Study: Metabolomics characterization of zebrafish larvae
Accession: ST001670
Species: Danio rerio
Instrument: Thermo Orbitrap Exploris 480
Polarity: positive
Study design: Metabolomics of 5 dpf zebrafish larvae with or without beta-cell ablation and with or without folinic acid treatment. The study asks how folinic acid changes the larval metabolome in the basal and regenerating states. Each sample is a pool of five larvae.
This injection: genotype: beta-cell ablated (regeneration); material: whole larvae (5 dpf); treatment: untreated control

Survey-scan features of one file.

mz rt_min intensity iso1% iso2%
202.057 1.03 7.6e4 - -
124.087 1.07 3.6e5 - -
132.102 1.07 3.0e5 - -
146.064 1.07 2.7e5 - -
170.096 1.07 2.4e5 11 -
104.107 1.07 2.0e5 - -
169.170 1.07 1.8e5 - -
158.165 1.07 1.2e5 - -
74.071 1.07 1.1e5 - -
116.107 1.07 8.8e4 - -
74.096 1.09 5.4e5 - -
101.107 1.09 4.3e5 - -
72.081 1.09 2.0e5 - -
203.121 1.09 1.9e5 - -
360.311 1.09 9.3e4 19 -
215.070 1.09 9.3e4 16 -
135.102 1.10 2.1e5 - -
163.133 1.11 2.2e5 9 -
112.051 1.11 1.0e5 - -
315.253 1.11 8.1e4 - -
152.057 1.14 3.5e5 6 -
159.113 1.14 1.4e5 - -
175.090 1.15 1.9e5 - -
708.513 1.16 1.0e5 - -
778.569 1.17 1.1e5 46 14
822.594 1.17 1.0e5 46 -
761.589 1.17 9.2e4 - -
136.062 1.19 5.2e5 - -
88.076 1.19 4.6e5 - -
85.076 1.25 3.7e5 - -
158.096 1.28 2.5e5 13 -
199.180 1.33 3.2e5 - -
98.071 1.39 4.7e5 - -
85.076 1.39 4.5e5 - -
124.087 1.39 4.4e5 - -
89.107 1.44 1.8e5 - -
252.109 1.46 1.3e5 - -
246.206 1.48 4.7e5 - -
85.076 1.59 4.6e5 - -
98.071 1.62 4.9e5 - -
85.076 1.67 7.3e5 - -
98.071 1.67 2.5e5 - -
103.087 1.67 1.3e5 - -
332.331 1.74 1.1e5 27 -
242.981 1.75 2.5e5 7 -
302.128 1.75 1.2e5 - -
289.133 1.75 1.1e5 - -
668.099 1.78 1.3e5 35 19
141.042 1.78 8.3e4 - -
883.135 1.78 7.6e4 39 28
448.107 1.79 3.0e5 17 9
238.026 1.79 2.7e5 9 -
878.180 1.79 2.1e5 37 29
220.999 1.79 1.4e5 - -
85.076 1.80 3.4e5 - -
98.071 1.80 1.6e5 - -
483.091 1.82 1.0e5 24 -
344.226 1.84 1.0e5 - -
135.055 1.84 9.2e4 - -
285.081 1.85 3.1e5 14 -
516.209 1.85 3.1e5 26 8
182.081 1.85 2.0e5 - -
330.210 1.85 9.9e4 - -
428.364 1.85 8.3e4 - -
301.118 1.85 8.2e4 - -
287.096 1.86 6.4e5 14 5
416.268 1.86 4.1e5 20 -
318.054 1.86 4.0e5 15 -
153.048 1.86 3.0e5 - -
250.032 1.86 2.8e5 - -
319.284 1.86 2.5e5 16 -
336.311 1.86 2.5e5 18 -
233.005 1.86 2.1e5 - -
380.337 1.86 2.1e5 - -
444.299 1.86 1.4e5 23 -
460.294 1.87 5.5e5 21 -
341.178 1.87 2.6e5 20 -
488.325 1.87 1.9e5 29 -
363.311 1.87 1.8e5 17 -
502.193 1.87 9.1e4 - -
364.342 1.87 8.6e4 26 -
568.315 1.87 7.9e4 36 -
85.076 1.88 7.1e5 - -
124.087 1.88 6.5e5 - -
504.321 1.88 4.4e5 23 -
294.043 1.88 4.0e5 13 -
424.364 1.88 2.7e5 23 -
344.189 1.88 2.4e5 23 -
327.163 1.88 2.4e5 14 -
307.039 1.88 1.4e5 - -
452.395 1.88 1.2e5 28 -
83.060 1.88 8.2e4 - -
468.390 1.90 3.4e5 26 -
511.345 1.90 2.7e5 32 -
528.372 1.90 1.9e5 33 -
548.346 1.90 1.9e5 30 -
309.054 1.90 1.7e5 15 -
532.352 1.90 1.7e5 30 -
592.373 1.90 1.4e5 30 -
408.368 1.90 1.1e5 24 -
612.342 1.90 1.1e5 35 -
576.378 1.90 8.9e4 - -
430.380 1.91 7.1e5 33 5
453.278 1.91 6.5e5 23 -
429.373 1.91 5.7e5 - -
512.416 1.91 2.1e5 31 -
860.571 1.91 1.6e5 47 32
458.234 1.91 1.2e5 25 -
556.442 1.91 1.1e5 32 -
378.267 1.91 1.1e5 - -
496.421 1.91 1.1e5 31 -
656.368 1.91 1.1e5 36 -
576.410 1.91 9.9e4 40 -
431.294 1.91 8.8e4 - -
311.237 1.91 8.8e4 - -
636.399 1.91 8.7e4 31 -
700.394 1.91 8.2e4 50 -
360.221 1.92 4.8e5 19 -
427.263 1.92 3.7e5 25 -
364.252 1.92 2.8e5 23 -
388.252 1.92 2.0e5 20 -
380.189 1.92 1.7e5 20 -
526.320 1.92 1.4e5 26 -
420.314 1.92 1.3e5 - -
432.219 1.92 8.9e4 - -
396.184 1.92 8.7e4 - -
620.437 1.92 8.3e4 41 -
664.461 1.92 7.9e4 41 -
386.236 1.93 9.1e4 - -
511.273 1.93 8.5e4 - -
358.205 1.94 3.5e5 22 -
350.236 1.94 3.2e5 21 -
382.205 1.94 2.4e5 26 -
384.220 1.94 2.4e5 22 -
373.215 1.94 1.2e5 29 -
378.172 1.94 1.2e5 26 -
337.143 1.94 1.1e5 - -
493.262 1.94 9.8e4 - -
434.293 1.94 8.1e4 - -
346.205 1.95 7.7e5 16 4
336.220 1.95 6.8e5 16 4
270.106 1.95 2.6e5 10 -
394.168 1.95 1.6e5 22 -
420.278 1.95 1.4e5 - -
524.305 1.95 1.3e5 40 -
261.069 1.95 9.9e4 - -
325.201 1.95 7.9e4 - -
224.092 1.97 4.0e5 10 -
368.153 1.97 1.1e5 - -
436.309 1.97 7.7e4 - -
318.173 1.98 3.4e5 15 -
434.236 1.98 2.9e5 28 -
406.262 1.98 2.4e5 21 -
418.299 1.98 8.1e4 - -
412.252 1.99 2.4e5 25 -
392.247 1.99 2.1e5 18 -
271.119 1.99 2.1e5 - -
492.312 1.99 1.6e5 34 -
814.587 1.99 1.3e5 52 -
342.137 1.99 1.3e5 - -
344.153 1.99 1.2e5 - -
452.247 1.99 1.2e5 24 -
867.517 1.99 1.1e5 62 -
454.262 1.99 9.6e4 - -
849.505 1.99 9.4e4 66 -
404.283 1.99 8.3e4 - -
306.173 2.00 7.2e5 15 5
351.076 2.00 6.8e5 16 5
456.242 2.00 4.9e5 22 -
426.231 2.00 3.0e5 28 -
454.226 2.00 2.6e5 39 -
328.157 2.00 2.1e5 19 -
788.574 2.00 2.0e5 48 19
390.267 2.00 1.9e5 21 -
380.116 2.00 1.3e5 - -
363.159 2.00 9.9e4 - -
404.247 2.00 9.5e4 - -
473.268 2.00 9.2e4 - -
165.127 2.00 8.5e4 - -
316.157 2.00 7.9e4 - -
408.221 2.01 3.5e5 27 -
292.158 2.01 3.3e5 15 16
304.158 2.01 2.4e5 20 -
400.215 2.01 1.6e5 - -
401.342 2.01 1.4e5 31 -
358.185 2.01 1.3e5 - -
408.278 2.01 1.2e5 - -
402.195 2.01 1.0e5 - -
349.143 2.01 8.6e4 - -
362.142 2.01 8.6e4 - -
390.231 2.01 8.2e4 - -
532.330 2.01 8.1e4 - -
402.231 2.01 7.6e4 - -
294.173 2.02 4.7e5 12 -
364.215 2.02 2.8e5 21 -
165.091 2.02 2.6e5 - -
282.137 2.02 2.1e5 12 -
454.389 2.02 1.5e5 37 -
428.247 2.02 1.1e5 - -
446.073 2.02 9.3e4 - -
302.142 2.04 2.6e5 - -
376.252 2.04 2.6e5 19 -
316.121 2.04 1.9e5 16 -
462.174 2.04 1.6e5 39 -
381.170 2.04 1.5e5 26 -
424.215 2.04 1.3e5 29 -
378.231 2.05 3.5e5 20 -
318.137 2.05 2.7e5 18 -
428.210 2.05 2.2e5 23 -
394.262 2.05 1.6e5 - -
232.027 2.05 1.3e5 - -
256.090 2.05 1.1e5 - -
290.142 2.05 1.1e5 - -
398.198 2.05 8.7e4 32 -
362.236 2.06 4.5e5 24 -
278.142 2.06 4.3e5 15 -
376.216 2.06 3.3e5 19 -
380.247 2.06 3.0e5 19 -
470.257 2.06 1.8e5 30 -
233.190 2.06 1.7e5 - -
314.106 2.06 1.6e5 - -
635.206 2.06 1.3e5 - -
259.169 2.06 1.1e5 - -
342.173 2.06 1.1e5 - -
330.246 2.06 9.1e4 - -
249.000 2.07 6.7e5 7 7
344.243 2.07 4.2e5 20 -
449.149 2.07 3.1e5 17 -
274.011 2.07 2.6e5 - -
276.126 2.08 5.7e5 13 -
436.379 2.08 5.1e5 32 -
466.176 2.08 3.6e5 19 -
348.184 2.08 3.3e5 - -
280.158 2.08 3.2e5 12 -
304.121 2.08 2.2e5 - -
169.043 2.08 1.7e5 - -
503.050 2.08 1.5e5 - -
266.026 2.08 1.3e5 - -
442.226 2.08 1.1e5 - -
274.111 2.08 9.6e4 - -
418.189 2.08 8.6e4 - -
346.168 2.09 4.1e5 20 -
354.173 2.09 3.4e5 20 -
444.242 2.09 2.9e5 28 -
383.331 2.09 2.3e5 26 -
372.184 2.09 1.8e5 25 -
402.158 2.09 1.2e5 - -
388.143 2.09 1.1e5 - -
290.069 2.09 8.9e4 - -
349.224 2.09 8.5e4 - -
376.143 2.11 2.7e5 19 -
374.200 2.12 3.1e5 19 -
548.325 2.12 2.6e5 30 -
366.231 2.12 2.3e5 18 -
362.200 2.12 2.1e5 21 -
253.086 2.12 1.6e5 - -
466.120 2.12 1.4e5 20 -
468.192 2.12 1.2e5 - -
430.262 2.12 1.2e5 30 -
362.127 2.12 1.1e5 - -
219.174 2.12 8.3e4 - -
451.165 2.13 5.1e5 23 -
348.220 2.13 4.2e5 - -
264.126 2.13 3.2e5 9 -
334.169 2.13 2.4e5 - -
266.142 2.13 1.5e5 - -
476.231 2.13 8.1e4 - -
322.168 2.15 5.2e5 15 -
352.215 2.15 3.6e5 17 -
330.137 2.15 2.5e5 16 -
252.126 2.15 2.1e5 - -
274.184 2.15 7.8e4 - -
422.257 2.15 7.8e4 - -
353.269 2.15 7.6e4 - -
350.200 2.16 7.0e5 16 -
250.111 2.16 3.3e5 - -
392.186 2.16 2.5e5 29 -
312.217 2.16 2.4e5 18 -
370.145 2.16 1.4e5 - -
253.122 2.16 1.0e5 - -
352.134 2.16 9.0e4 - -
440.210 2.16 8.9e4 - -
386.164 2.18 7.1e5 20 -
320.153 2.18 5.8e5 14 -
430.380 2.18 4.8e5 35 -
284.122 2.18 3.9e5 - -
260.168 2.18 3.8e5 13 -
610.432 2.18 1.5e5 35 -
350.163 2.18 9.2e4 - -
381.146 2.18 8.2e4 - -
359.164 2.19 7.4e5 26 -
341.154 2.19 2.7e5 31 -
426.195 2.19 2.0e5 24 -
323.143 2.19 8.7e4 - -
306.173 2.20 6.7e5 13 -
277.180 2.20 4.5e5 17 -
624.447 2.20 3.2e5 44 -
429.373 2.20 2.8e5 - -
101.071 2.20 1.8e5 - -
303.136 2.20 1.2e5 - -
606.413 2.20 1.1e5 52 -
99.055 2.20 1.0e5 - -
325.237 2.20 9.6e4 - -
346.132 2.20 9.1e4 - -
360.275 2.20 8.8e4 - -
321.193 2.20 8.8e4 - -
230.012 2.20 8.3e4 - -
414.285 2.20 7.9e4 - -
272.222 2.21 7.0e5 16 -
336.184 2.21 6.4e5 16 -
328.212 2.21 3.9e5 - -
338.200 2.21 2.6e5 17 37
335.220 2.21 1.8e5 - -
786.528 2.21 1.7e5 47 -
499.353 2.21 1.7e5 42 -
349.274 2.21 1.6e5 - -
327.217 2.21 1.6e5 - -
358.295 2.21 1.5e5 - -
372.275 2.21 1.3e5 - -
299.162 2.21 1.3e5 - -
596.416 2.21 1.2e5 29 -
344.280 2.21 1.2e5 - -
87.625 2.21 1.1e5 - -
236.165 2.21 1.0e5 - -
308.153 2.21 1.0e5 - -
597.488 2.21 9.7e4 - -
349.200 2.21 9.6e4 - -
456.262 2.21 8.8e4 - -
360.183 2.21 8.4e4 - -
367.284 2.22 5.6e5 29 -
313.237 2.22 5.0e5 24 -
318.173 2.22 3.4e5 21 -
372.148 2.22 1.4e5 - -
314.132 2.22 1.2e5 - -
281.211 2.23 2.5e5 18 -
398.241 2.23 2.0e5 - -
309.206 2.24 7.1e5 17 -
326.196 2.24 6.1e5 20 -
564.321 2.24 4.4e5 35 -
407.302 2.24 4.2e5 25 -
557.287 2.24 2.8e5 29 -
387.139 2.24 2.5e5 - -
277.216 2.24 2.0e5 - -
812.544 2.24 1.9e5 50 -
329.153 2.24 1.9e5 32 -
296.152 2.24 1.6e5 - -
574.314 2.24 1.5e5 38 -
193.101 2.24 1.3e5 - -
324.184 2.24 1.3e5 - -
250.119 2.24 1.1e5 - -
473.337 2.24 1.1e5 - -
299.222 2.24 9.7e4 - -
458.311 2.24 8.8e4 - -
329.215 2.24 8.6e4 - -
622.406 2.24 8.6e4 - -
209.096 2.24 8.5e4 - -
258.079 2.24 8.0e4 - -
327.008 2.24 7.8e4 - -
475.339 2.25 4.2e5 32 -
406.205 2.25 3.1e5 22 -
506.192 2.25 2.7e5 - -
539.277 2.25 2.4e5 30 -
751.510 2.25 2.2e5 55 -
498.296 2.25 2.0e5 - -
328.248 2.25 1.4e5 - -
394.226 2.25 1.3e5 - -
392.254 2.25 1.1e5 - -
137.587 2.25 1.1e5 - -
449.349 2.25 1.0e5 - -
343.231 2.25 8.8e4 - -
291.232 2.25 8.7e4 - -
578.372 2.25 8.2e4 - -
452.322 2.27 1.3e5 - -
564.356 2.28 2.7e5 35 -
381.315 2.28 1.9e5 - -
436.146 2.28 9.5e4 - -
323.222 2.28 9.5e4 - -
403.134 2.28 7.8e4 - -
555.297 2.29 6.1e5 32 -
497.294 2.29 5.9e5 - -
342.227 2.29 3.7e5 - -
453.357 2.29 3.4e5 - -
293.175 2.29 2.7e5 - -
317.211 2.29 2.4e5 - -
209.117 2.29 2.1e5 - -
257.057 2.29 1.9e5 - -
237.112 2.29 1.8e5 - -
241.180 2.29 1.5e5 - -
300.217 2.29 1.5e5 - -
286.201 2.29 1.5e5 - -
236.128 2.29 1.4e5 - -
159.117 2.29 1.3e5 - -
301.216 2.29 1.3e5 - -
316.248 2.29 1.3e5 - -
406.139 2.29 1.2e5 - -
297.206 2.29 1.2e5 - -
452.374 2.29 1.2e5 - -
229.079 2.29 1.2e5 - -
484.400 2.29 1.2e5 - -
310.200 2.29 1.2e5 - -
